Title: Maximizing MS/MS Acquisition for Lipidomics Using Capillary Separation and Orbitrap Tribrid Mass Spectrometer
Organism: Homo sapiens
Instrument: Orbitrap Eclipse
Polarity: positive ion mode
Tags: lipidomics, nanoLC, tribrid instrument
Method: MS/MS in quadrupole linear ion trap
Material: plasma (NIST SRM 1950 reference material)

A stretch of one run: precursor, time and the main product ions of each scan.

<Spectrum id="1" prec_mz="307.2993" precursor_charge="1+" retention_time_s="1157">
<moz>54.9431 56.9750 69.0330 71.0500 83.0420 85.0810 95.0831 97.0400 111.0691 120.9510</moz>
<intensity>421 669 999 342 701 265 296 817 451 450</intensity>
</Spectrum>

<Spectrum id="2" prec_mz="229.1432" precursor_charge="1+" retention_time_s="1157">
<moz>54.9961 57.0191 69.0510 88.1130 95.0530 100.1021 105.0770 108.0410 114.0100 115.0760</moz>
<intensity>79 44 197 46 77 999 42 102 111 67</intensity>
</Spectrum>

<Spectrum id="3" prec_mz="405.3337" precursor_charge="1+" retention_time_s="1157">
<moz>56.9810 71.0100 80.9900 83.0700 85.1161 95.0660 96.0380 109.0730 149.0480 360.3690</moz>
<intensity>318 716 301 183 288 198 253 274 276 999</intensity>
</Spectrum>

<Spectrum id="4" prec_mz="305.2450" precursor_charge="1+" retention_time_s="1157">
<moz>68.9960 71.0430 73.0270 87.9230 99.0570 113.0171 143.0571 164.0220 260.3010 288.2590</moz>
<intensity>101 86 137 100 999 173 73 92 84 149</intensity>
</Spectrum>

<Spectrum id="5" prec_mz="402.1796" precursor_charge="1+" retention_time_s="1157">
<moz>99.0510 222.0560 225.0570 226.0030 239.1290 240.0941 291.0851 296.1130 300.1021 347.1801</moz>
<intensity>806 504 858 999 487 549 396 911 397 539</intensity>
</Spectrum>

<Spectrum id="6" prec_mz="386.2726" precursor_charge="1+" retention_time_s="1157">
<moz>72.9690 90.9960 148.9620 166.9950 222.0880 225.0020 226.0791 239.0220 240.0201 300.0460</moz>
<intensity>193 269 245 201 451 999 929 306 466 304</intensity>
</Spectrum>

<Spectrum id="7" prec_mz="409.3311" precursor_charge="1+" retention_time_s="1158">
<moz>57.0430 69.1020 70.9860 81.0861 83.0540 95.1261 97.1310 109.0601 297.2120 353.2721</moz>
<intensity>533 357 999 360 441 483 510 363 373 572</intensity>
</Spectrum>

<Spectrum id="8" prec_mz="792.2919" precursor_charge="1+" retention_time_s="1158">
<moz>69.0090 71.0540 83.1200 95.0650 97.1110 109.0890 184.0450 239.2751 475.9910 519.9221</moz>
<intensity>80 38 90 47 68 36 106 85 999 309</intensity>
</Spectrum>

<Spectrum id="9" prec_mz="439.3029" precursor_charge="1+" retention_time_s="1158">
<moz>81.0320 84.9680 95.0161 121.1511 133.0280 233.2340 379.3070 383.2350 421.2780 439.3060</moz>
<intensity>18 16 21 24 20 161 169 44 26 999</intensity>
</Spectrum>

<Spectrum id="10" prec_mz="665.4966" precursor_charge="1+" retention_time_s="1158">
<moz>183.9981 210.2060 353.1641 381.3711 542.4240 595.5220 606.2661 613.5261 640.3930 648.5170</moz>
<intensity>999 217 295 184 302 212 205 424 190 451</intensity>
</Spectrum>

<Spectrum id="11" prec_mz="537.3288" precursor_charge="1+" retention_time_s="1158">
<moz>104.0751 149.0360 166.9661 223.0700 299.0830 300.0700 360.0490 375.1000 416.0940 481.4320</moz>
<intensity>184 276 294 175 929 999 242 157 532 166</intensity>
</Spectrum>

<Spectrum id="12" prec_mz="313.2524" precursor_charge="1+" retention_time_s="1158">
<moz>56.9711 91.1111 99.0810 149.0421 225.0121 257.1771</moz>
<intensity>70 999 38 455 37 22</intensity>
</Spectrum>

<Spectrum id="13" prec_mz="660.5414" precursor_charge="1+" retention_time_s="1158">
<moz>184.0291 270.3000 313.2380 452.8880 453.3510 467.5451 494.8230 510.0290 537.0600 618.8480</moz>
<intensity>449 999 357 311 273 221 421 268 343 227</intensity>
</Spectrum>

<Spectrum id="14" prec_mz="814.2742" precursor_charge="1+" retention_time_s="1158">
<moz>184.0130 542.9180 556.0770 584.0300 598.1041 640.1000 654.0681 710.2710 753.2800 782.2711</moz>
<intensity>999 504 644 425 619 574 707 740 387 526</intensity>
</Spectrum>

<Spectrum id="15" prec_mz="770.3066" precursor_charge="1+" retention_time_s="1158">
<moz>69.0381 95.0920 97.0910 109.0360 184.1030 267.2711 292.2031 310.3720 470.1810 490.2250</moz>
<intensity>223 194 253 172 936 356 173 999 185 261</intensity>
</Spectrum>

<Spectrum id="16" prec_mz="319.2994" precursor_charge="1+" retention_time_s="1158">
<moz>57.0281 66.9930 68.9611 81.1050 97.1120 109.0990 121.0600 123.1500 135.0620 301.2220</moz>
<intensity>352 379 371 999 407 814 368 591 403 693</intensity>
</Spectrum>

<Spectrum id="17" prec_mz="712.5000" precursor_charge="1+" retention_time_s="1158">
<moz>102.0640 123.1350 145.0490 311.3430 368.3850 394.4550</moz>
<intensity>22 123 34 108 999 45</intensity>
</Spectrum>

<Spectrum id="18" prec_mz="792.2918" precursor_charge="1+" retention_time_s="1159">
<moz>68.9990 71.0251 80.9180 83.0460 111.1230 184.2080 476.1130 476.9890 519.9941 520.8950</moz>
<intensity>129 58 79 103 66 141 999 680 320 170</intensity>
</Spectrum>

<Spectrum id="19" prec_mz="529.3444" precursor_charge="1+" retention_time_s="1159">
<moz>86.0881 104.0471 184.0641 258.0660 346.3781 417.2401 455.3030 473.2950 511.4630</moz>
<intensity>43 790 999 26 37 93 36 92 215</intensity>
</Spectrum>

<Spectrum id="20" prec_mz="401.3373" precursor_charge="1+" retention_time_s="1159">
<moz>87.9860 99.0820 149.0630 221.0211 225.0721 239.0791 295.1060 299.0610 313.1541 341.1790</moz>
<intensity>80 999 84 189 382 198 236 104 115 56</intensity>
</Spectrum>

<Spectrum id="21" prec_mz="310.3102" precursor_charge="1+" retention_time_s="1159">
<moz>54.9520 58.9780 68.9480 97.0291 101.0060 107.1240 109.0290 121.1240 135.1420 275.2120</moz>
<intensity>340 620 428 573 999 306 423 307 373 364</intensity>
</Spectrum>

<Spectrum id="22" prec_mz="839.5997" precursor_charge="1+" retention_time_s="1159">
<moz>123.1621 138.0510 183.9860 202.0530 283.2721 356.2640 407.3411 413.2661 449.3970 639.4871</moz>
<intensity>258 59 255 202 340 276 53 146 658 999</intensity>
</Spectrum>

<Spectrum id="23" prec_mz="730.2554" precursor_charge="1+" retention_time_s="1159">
<moz>68.9170 71.0030 83.0661 84.9740 89.0690 97.0780 184.0800 476.0010 520.0500 547.9501</moz>
<intensity>64 30 68 36 27 77 56 999 650 25</intensity>
</Spectrum>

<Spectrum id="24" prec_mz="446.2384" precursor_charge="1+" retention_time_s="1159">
<moz>72.9640 90.9970 102.0931 148.9270 166.9890 203.0500 204.1270 341.9360 358.9660 359.9731</moz>
<intensity>251 322 146 193 166 218 306 180 351 999</intensity>
</Spectrum>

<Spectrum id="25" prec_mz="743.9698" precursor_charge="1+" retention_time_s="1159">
<moz>287.2850 288.1880 412.8760 427.7510 454.7930 496.8580 511.7461 538.9590 578.7930 620.9410</moz>
<intensity>357 455 344 262 452 507 867 999 293 647</intensity>
</Spectrum>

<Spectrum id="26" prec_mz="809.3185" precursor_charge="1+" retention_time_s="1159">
<moz>80.9591 97.0850 184.0650 239.1680 413.2120 475.9360 476.3540 519.7640 520.1330 626.7430</moz>
<intensity>202 166 992 294 184 999 180 419 670 225</intensity>
</Spectrum>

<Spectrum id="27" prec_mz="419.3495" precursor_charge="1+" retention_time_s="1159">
<moz>57.0091 71.0201 85.0421 109.1420 123.0341 149.0101 254.9530 307.1060 363.2340 401.4430</moz>
<intensity>377 844 583 58 76 999 133 175 305 74</intensity>
</Spectrum>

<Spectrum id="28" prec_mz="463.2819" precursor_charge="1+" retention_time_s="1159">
<moz>72.9940 90.9400 149.0140 166.9881 342.0261 359.0310 360.0091 407.1551 430.1010 445.3490</moz>
<intensity>134 101 159 116 192 436 999 173 454 115</intensity>
</Spectrum>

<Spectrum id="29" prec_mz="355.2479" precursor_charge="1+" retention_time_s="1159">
<moz>56.9491 73.0330 81.0770 91.0500 95.0220 123.0651 165.1480 267.1110 268.9880 285.0070</moz>
<intensity>242 616 104 640 122 128 83 109 152 999</intensity>
</Spectrum>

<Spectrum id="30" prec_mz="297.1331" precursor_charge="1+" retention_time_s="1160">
<moz>54.9090 57.0200 73.0691 91.1140 133.0690 225.1451 225.9700 227.0060 281.1110 283.0780</moz>
<intensity>319 307 160 226 198 360 173 999 150 188</intensity>
</Spectrum>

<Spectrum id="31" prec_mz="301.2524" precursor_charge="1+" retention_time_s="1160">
<moz>56.9660 109.0451 119.0550 133.0750 145.0841 147.1610 175.1451 241.9711 254.9840 283.1810</moz>
<intensity>830 437 398 583 488 517 449 446 431 999</intensity>
</Spectrum>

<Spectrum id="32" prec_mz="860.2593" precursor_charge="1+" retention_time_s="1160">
<moz>81.0851 83.0431 95.1060 97.0110 109.0660 123.0670 184.0790 221.2740 239.1970 282.2491</moz>
<intensity>113 142 217 62 181 87 79 122 64 999</intensity>
</Spectrum>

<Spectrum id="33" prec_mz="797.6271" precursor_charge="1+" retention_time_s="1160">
<moz>86.0331 146.9940 184.0130 184.9161 407.3781 413.3130 613.4310 614.6080 615.6440 738.5560</moz>
<intensity>86 40 279 45 999 781 113 855 53 271</intensity>
</Spectrum>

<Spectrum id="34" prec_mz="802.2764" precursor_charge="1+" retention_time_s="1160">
<moz>81.0100 97.0531 184.0740 262.1991 263.1871 280.2350 286.2860 306.2520 324.1940 784.2600</moz>
<intensity>121 100 196 122 165 999 106 724 291 108</intensity>
</Spectrum>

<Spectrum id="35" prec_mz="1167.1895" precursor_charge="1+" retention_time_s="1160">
<moz>98.0930 112.1310 126.0710 140.0600 151.1550 168.1241 185.1511 211.0541 229.0701 689.1860</moz>
<intensity>49 138 55 38 77 999 152 32 181 69</intensity>
</Spectrum>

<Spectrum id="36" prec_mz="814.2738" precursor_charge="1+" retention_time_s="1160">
<moz>184.0480 423.3081 438.8161 502.9661 641.1091 669.1611 697.1771 755.4270 769.2700 797.3060</moz>
<intensity>639 236 197 204 323 324 282 301 999 319</intensity>
</Spectrum>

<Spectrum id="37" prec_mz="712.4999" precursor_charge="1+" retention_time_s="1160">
<moz>123.1141 145.0391 298.1131 311.3800 312.3430 368.4211 369.3700 394.3981 395.3751 413.1870</moz>
<intensity>188 58 36 94 87 713 999 38 56 57</intensity>
</Spectrum>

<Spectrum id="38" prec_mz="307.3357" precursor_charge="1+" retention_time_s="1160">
<moz>55.0510 57.0210 69.0080 71.0420 83.0520 85.0471 95.0400 121.0051 250.9310 289.2220</moz>
<intensity>522 675 999 437 735 266 216 312 237 217</intensity>
</Spectrum>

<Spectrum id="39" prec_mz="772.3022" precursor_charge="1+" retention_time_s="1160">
<moz>183.9901 221.1330 225.0251 239.0770 268.3340 294.9751 299.0360 490.0790 534.0030 772.2980</moz>
<intensity>968 449 396 548 422 337 502 999 407 308</intensity>
</Spectrum>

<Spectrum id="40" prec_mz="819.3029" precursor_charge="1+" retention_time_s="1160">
<moz>97.0800 140.9961 168.9311 184.0640 262.2321 263.2320 280.3140 306.1490 428.1360 759.5720</moz>
<intensity>249 259 327 999 331 651 564 477 417 267</intensity>
</Spectrum>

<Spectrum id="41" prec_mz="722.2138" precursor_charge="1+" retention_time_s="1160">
<moz>85.0200 89.0270 94.9290 104.0241 132.8700 183.9940 340.1690 341.3270 461.8371 664.4860</moz>
<intensity>145 195 193 210 232 999 506 542 179 172</intensity>
</Spectrum>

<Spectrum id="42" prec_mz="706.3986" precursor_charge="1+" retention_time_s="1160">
<moz>184.1001 309.0610 359.0750 441.2241 441.6960 497.3351 497.9790 538.3430 594.1901 650.4390</moz>
<intensity>159 66 50 390 96 999 59 51 90 71</intensity>
</Spectrum>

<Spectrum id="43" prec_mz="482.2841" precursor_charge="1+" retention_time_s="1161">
<moz>89.1080 105.0960 132.9910 168.0390 184.0480 283.1450 341.3290 377.2640 378.2390 422.3130</moz>
<intensity>146 999 156 149 254 139 209 210 457 544</intensity>
</Spectrum>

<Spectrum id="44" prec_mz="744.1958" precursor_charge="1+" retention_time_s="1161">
<moz>286.2570 287.2210 288.2240 427.6580 490.0500 496.7851 511.8921 533.9720 538.9100 620.9000</moz>
<intensity>397 463 672 254 999 393 620 366 560 567</intensity>
</Spectrum>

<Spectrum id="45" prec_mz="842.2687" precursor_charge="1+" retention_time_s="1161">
<moz>83.0390 184.0590 557.0220 589.7581 590.2060 614.1660 661.4680 672.1650 686.1801 826.3231</moz>
<intensity>210 262 196 337 378 544 179 999 224 172</intensity>
</Spectrum>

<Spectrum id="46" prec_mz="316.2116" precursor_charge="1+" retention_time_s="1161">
<moz>57.0071 71.0500 102.0150 122.1230 123.1200 139.0650 140.0250 175.9550 204.1560 216.1600</moz>
<intensity>232 182 534 112 232 131 149 274 190 999</intensity>
</Spectrum>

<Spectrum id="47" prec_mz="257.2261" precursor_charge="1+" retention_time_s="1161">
<moz>57.0381 69.0240 71.0230 95.0840 107.9940 109.1080 132.9920 147.1160 173.0470 201.1540</moz>
<intensity>999 222 186 229 263 211 237 166 158 414</intensity>
</Spectrum>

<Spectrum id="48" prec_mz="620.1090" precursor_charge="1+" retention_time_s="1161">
<moz>81.0340 142.0820 339.2730 340.2291 387.8390 426.7791 442.4120 453.9050 510.7900 560.3400</moz>
<intensity>406 999 241 202 131 132 156 203 244 158</intensity>
</Spectrum>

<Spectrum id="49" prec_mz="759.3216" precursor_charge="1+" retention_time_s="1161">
<moz>184.0150 185.0530 286.9331 299.1021 300.1210 475.9860 476.9700 519.8450 520.8900 742.4060</moz>
<intensity>581 80 89 200 94 177 187 97 99 999</intensity>
</Spectrum>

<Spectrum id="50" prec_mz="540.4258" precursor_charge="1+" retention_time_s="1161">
<moz>123.0960 223.0230 225.0800 283.2501 299.0351 300.2420 301.0500 340.3760 340.9710 540.4291</moz>
<intensity>183 32 43 110 30 44 32 999 30 664</intensity>
</Spectrum>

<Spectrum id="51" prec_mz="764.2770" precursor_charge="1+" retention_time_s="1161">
<moz>85.1060 149.0080 184.0900 360.0450 414.1060 427.3650 609.2740 718.5361 746.1200 746.5870</moz>
<intensity>379 326 999 336 449 333 423 370 514 538</intensity>
</Spectrum>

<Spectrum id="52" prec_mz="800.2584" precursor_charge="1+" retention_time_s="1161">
<moz>184.0800 557.0660 569.8591 583.9211 597.6760 598.0931 612.0080 641.1060 670.0970 782.2631</moz>
<intensity>122 141 47 27 33 97 27 65 999 36</intensity>
</Spectrum>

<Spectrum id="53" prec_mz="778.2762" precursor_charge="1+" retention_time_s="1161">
<moz>109.1081 142.0441 170.1420 428.7930 490.0221 512.9240 516.9000 580.8660 608.0570 717.9871</moz>
<intensity>999 651 327 348 690 505 387 286 375 384</intensity>
</Spectrum>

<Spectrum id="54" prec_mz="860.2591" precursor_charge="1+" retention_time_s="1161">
<moz>83.1100 98.1081 140.1181 210.2351 240.2321 266.2440 284.2780 589.9561 633.8820 844.2731</moz>
<intensity>150 91 76 85 85 999 99 370 122 253</intensity>
</Spectrum>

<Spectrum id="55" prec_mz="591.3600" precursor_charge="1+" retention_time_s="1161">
<moz>367.1460 423.1631 479.2661 535.3660</moz>
<intensity>93 285 999 233</intensity>
</Spectrum>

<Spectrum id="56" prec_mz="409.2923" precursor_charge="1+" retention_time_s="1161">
<moz>57.0340 71.0321 81.0190 83.0940 95.0750 97.0920 123.0991 228.9870 270.9940 353.1890</moz>
<intensity>231 290 289 248 292 156 218 297 225 999</intensity>
</Spectrum>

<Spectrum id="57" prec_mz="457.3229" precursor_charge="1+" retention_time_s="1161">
<moz>57.0000 289.0840 345.1640 401.2080</moz>
<intensity>24 24 221 999</intensity>
</Spectrum>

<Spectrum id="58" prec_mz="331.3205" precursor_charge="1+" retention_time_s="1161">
<moz>44.9560 56.9871 70.9731 85.0510 89.0970 99.0360 107.0780 108.0190 271.0961 313.2170</moz>
<intensity>317 753 386 304 603 999 489 208 182 267</intensity>
</Spectrum>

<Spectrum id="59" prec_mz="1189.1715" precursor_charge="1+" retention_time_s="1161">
<moz>363.8500 418.6920 569.2101 672.5340 674.3260 682.5310 689.1570 769.9270 928.1260 950.1041</moz>
<intensity>523 533 627 973 729 876 999 566 561 468</intensity>
</Spectrum>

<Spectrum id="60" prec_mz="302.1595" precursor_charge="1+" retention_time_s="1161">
<moz>54.9760 69.0620 99.0240 102.0260 107.0671 141.0560 162.0280 163.0110 202.1130 213.1230</moz>
<intensity>79 22 999 83 20 60 22 31 45 152</intensity>
</Spectrum>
